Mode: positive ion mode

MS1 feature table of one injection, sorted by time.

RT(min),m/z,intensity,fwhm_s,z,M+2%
10.08,111.518,2.1e1,3,-,-
10.08,112.955,1.6e1,7,-,-
10.09,139.987,3.7e1,24,-,-
10.09,141.002,1.1e1,5,-,-
10.09,101.073,1.0e1,8,-,-
10.09,140.955,7.6e0,5,-,-
10.10,165.990,1.3e1,8,-,-
10.11,171.990,1.5e1,4,-,-
10.11,110.520,9.1e0,17,-,-
10.11,113.014,1.5e1,6,-,-
10.11,100.013,1.1e1,5,-,-
10.12,102.092,1.5e1,4,-,-
10.12,243.883,1.0e1,4,-,-
10.13,130.968,4.7e1,13,-,-
10.13,153.981,1.0e1,6,-,-
10.14,182.985,3.2e1,13,-,-
10.14,169.977,1.5e1,6,-,-
10.15,147.970,8.2e0,3,-,-
10.16,154.993,3.8e1,3,-,-
10.16,113.016,1.7e1,20,-,-
10.16,186.959,5.4e1,5,-,-
10.16,111.983,2.5e1,15,-,-
10.17,130.969,3.8e1,7,-,-
10.18,184.986,2.4e1,10,-,-
10.19,241.892,2.3e1,5,-,-
10.20,337.233,1.9e1,8,-,-
10.20,142.966,9.1e0,5,-,-
10.21,360.317,2.0e1,5,-,-
10.21,678.365,8.1e0,4,-,-
10.22,346.300,3.4e1,6,-,-
10.22,367.645,2.5e1,4,1,-
10.22,158.000,1.5e1,6,-,-
10.22,293.217,8.1e0,3,-,-
10.22,366.148,4.4e1,18,-,-
10.23,354.275,3.8e1,6,-,-
10.23,335.263,2.6e1,5,-,-
10.23,704.827,1.1e1,4,-,-
10.24,186.964,4.9e1,5,-,-
10.24,695.398,2.3e1,5,1,-
10.25,145.956,1.1e1,6,-,-
10.26,571.253,1.5e1,3,-,-
10.27,159.969,1.6e1,3,-,-
10.27,569.238,1.5e1,11,-,-
10.27,114.972,9.1e0,13,-,-
10.27,101.011,8.1e0,4,-,-
10.29,111.521,2.8e1,9,-,-
10.30,184.985,2.3e1,3,-,-
10.30,360.313,1.7e1,7,-,-
10.30,145.929,1.3e1,4,-,-
10.31,100.013,1.1e1,9,-,-
10.31,715.323,9.1e0,7,-,-
10.32,102.096,1.0e1,7,-,-
10.33,135.117,1.1e1,5,-,-
10.33,354.271,3.3e1,5,-,-
10.33,368.144,2.7e1,6,-,-
10.34,243.887,1.4e1,7,-,-
10.35,732.301,9.1e0,5,-,-
10.35,262.228,9.1e0,4,-,-
10.36,115.966,2.6e1,23,-,-
10.37,241.883,3.3e1,5,-,-
10.38,659.368,4.5e1,8,1,-
10.39,143.960,2.6e1,5,-,-
10.39,381.266,1.4e1,6,-,-
10.39,101.508,8.1e0,8,-,-
10.40,677.373,2.2e1,4,-,-
10.41,130.964,4.3e1,7,-,-
10.41,111.982,1.9e1,14,-,-
10.41,145.929,1.3e1,4,-,-
10.42,498.312,1.9e1,5,-,-
10.43,114.018,7.5e0,4,-,-
10.44,165.985,1.4e1,5,-,-
10.44,369.133,8.8e0,4,-,-
10.44,497.309,5.4e1,9,-,-
10.45,111.523,2.4e1,6,-,-
10.45,492.279,1.3e1,4,-,-
10.45,156.990,1.2e1,9,-,-
10.45,140.959,1.1e1,4,-,-
10.46,140.990,1.7e1,4,-,-
10.47,143.963,2.4e1,4,-,-
10.47,110.523,1.0e1,4,-,-
10.49,186.960,4.7e1,13,-,-
10.49,705.328,3.0e1,4,-,-
10.49,728.270,1.0e1,4,-,-
10.50,695.403,4.7e1,15,-,-
10.50,113.018,1.7e1,7,-,-
10.50,140.994,1.5e1,7,-,-
10.50,704.835,9.1e0,5,-,-
10.51,223.993,8.1e0,6,-,-
10.52,261.223,4.9e1,9,-,-
10.53,102.092,1.4e1,10,-,-
10.53,169.976,1.3e1,6,-,-
10.53,114.966,1.2e1,4,-,-
10.53,110.519,8.1e0,4,-,-
10.54,732.304,2.6e1,4,1,-
10.54,569.238,1.7e1,3,-,-
10.54,142.972,8.7e0,5,-,-
10.56,130.969,3.5e1,18,-,-
10.56,111.519,2.8e1,6,-,-
10.56,169.979,1.1e1,4,-,-
10.59,145.957,1.1e1,4,-,-
10.60,154.993,3.4e1,8,-,-
10.60,143.964,3.1e1,6,-,-
10.60,140.956,1.1e1,4,-,-
10.60,139.987,3.6e1,6,-,-
10.60,158.005,1.1e1,6,-,-
10.61,366.653,1.0e1,6,-,-
10.63,354.276,5.4e1,9,-,-
10.63,115.964,2.8e1,14,-,-
10.63,569.226,1.6e1,3,-,-
10.64,185.985,1.0e1,4,-,-
10.64,101.009,9.0e0,7,-,-
10.65,368.649,9.1e0,7,-,-
10.65,571.234,9.1e0,4,-,-
10.65,139.989,3.7e1,7,-,-
10.65,111.520,3.1e1,7,-,-
10.65,515.325,2.7e1,6,-,-
10.65,700.365,2.7e1,7,-,-
10.66,184.988,3.1e1,3,-,-
10.66,700.355,2.8e1,5,-,-
10.66,111.981,1.8e1,6,-,-
10.66,570.241,9.1e0,4,-,-
10.67,110.522,8.9e0,6,-,-
10.67,142.960,8.1e0,2,-,-
10.68,186.956,5.1e1,4,-,-
10.68,704.818,1.0e1,4,-,-
10.68,705.830,9.1e0,6,-,-
10.68,144.984,8.1e0,3,-,-
10.68,286.621,7.6e0,8,-,-
10.69,366.152,2.5e1,4,-,-
10.69,153.973,1.0e1,4,-,-
10.69,171.996,1.0e1,9,-,-
10.70,261.221,3.7e1,4,-,-
10.70,335.260,3.7e1,3,-,-
10.70,695.395,3.5e1,5,-,-
10.70,140.996,1.5e1,5,-,-
10.70,112.960,1.3e1,4,-,-
10.71,706.341,1.9e1,4,-,-
10.71,101.073,1.4e1,7,-,-
10.71,367.148,4.3e1,3,-,-
10.71,732.293,2.0e1,5,-,-
10.71,201.004,1.8e1,7,-,-
10.71,140.992,1.5e1,15,-,-
10.71,568.248,1.4e1,2,-,-
10.71,498.303,1.0e1,9,-,-
10.71,242.889,8.1e0,5,-,-
10.73,100.009,1.3e1,6,-,-
10.73,137.963,8.1e0,3,-,-
10.74,335.266,3.0e1,3,-,-
10.74,111.985,2.0e1,8,-,-
10.76,182.979,3.5e1,9,-,-
10.76,477.277,2.7e1,5,-,-
10.76,143.960,2.6e1,13,-,-
10.77,128.952,4.7e1,7,-,-
10.79,241.884,2.7e1,8,-,-
10.80,139.991,3.7e1,7,-,-
10.80,117.962,1.5e1,12,-,-
10.80,169.981,1.4e1,7,-,-
10.81,519.331,5.5e1,5,-,-
10.81,112.958,1.8e1,4,-,-
10.82,492.275,1.4e1,5,-,-
10.82,130.966,3.3e1,15,-,-
10.83,112.519,2.1e1,25,-,-
10.83,145.931,1.1e1,4,-,-
10.83,138.983,8.1e0,5,-,-
10.86,128.950,4.2e1,12,-,-
10.86,100.012,1.2e1,3,-,-
10.87,101.509,8.8e0,4,-,-
10.87,143.963,3.1e1,8,-,-
10.87,184.987,3.0e1,4,-,-
10.87,577.277,1.2e1,4,-,-
10.87,158.003,1.0e1,10,-,-
10.88,186.961,4.4e1,5,-,-
10.89,111.521,3.5e1,32,-,-
10.89,154.994,2.9e1,5,-,-
10.90,278.214,3.4e1,5,-,-
10.90,140.997,2.5e1,12,-,-
10.90,241.888,2.3e1,5,-,-
10.90,113.013,1.7e1,5,-,-
10.90,182.189,8.1e0,3,-,-
10.94,137.963,8.2e0,5,-,-
10.95,520.275,2.0e1,6,-,-
10.98,184.984,3.1e1,5,-,-
10.98,271.209,1.5e1,4,-,-
10.98,165.988,1.3e1,10,-,-
10.98,144.983,9.5e0,3,-,-
10.98,171.992,8.1e0,3,-,-
10.98,100.015,1.9e1,2,-,-
11.00,346.243,2.1e1,3,-,-
11.00,111.979,1.9e1,8,-,-
11.00,101.073,1.7e1,13,-,-
11.01,130.968,3.2e1,8,-,-
11.03,110.018,5.0e1,51,-,-
11.05,505.255,4.5e1,9,-,-
11.06,360.253,3.2e1,16,-,-
11.06,201.004,1.7e1,8,-,-
11.06,577.294,1.6e1,3,1,-
11.07,140.968,1.3e1,5,-,-
11.08,241.887,3.6e1,7,-,-
11.09,159.969,1.5e1,6,1,-
11.10,201.013,1.2e1,4,-,-
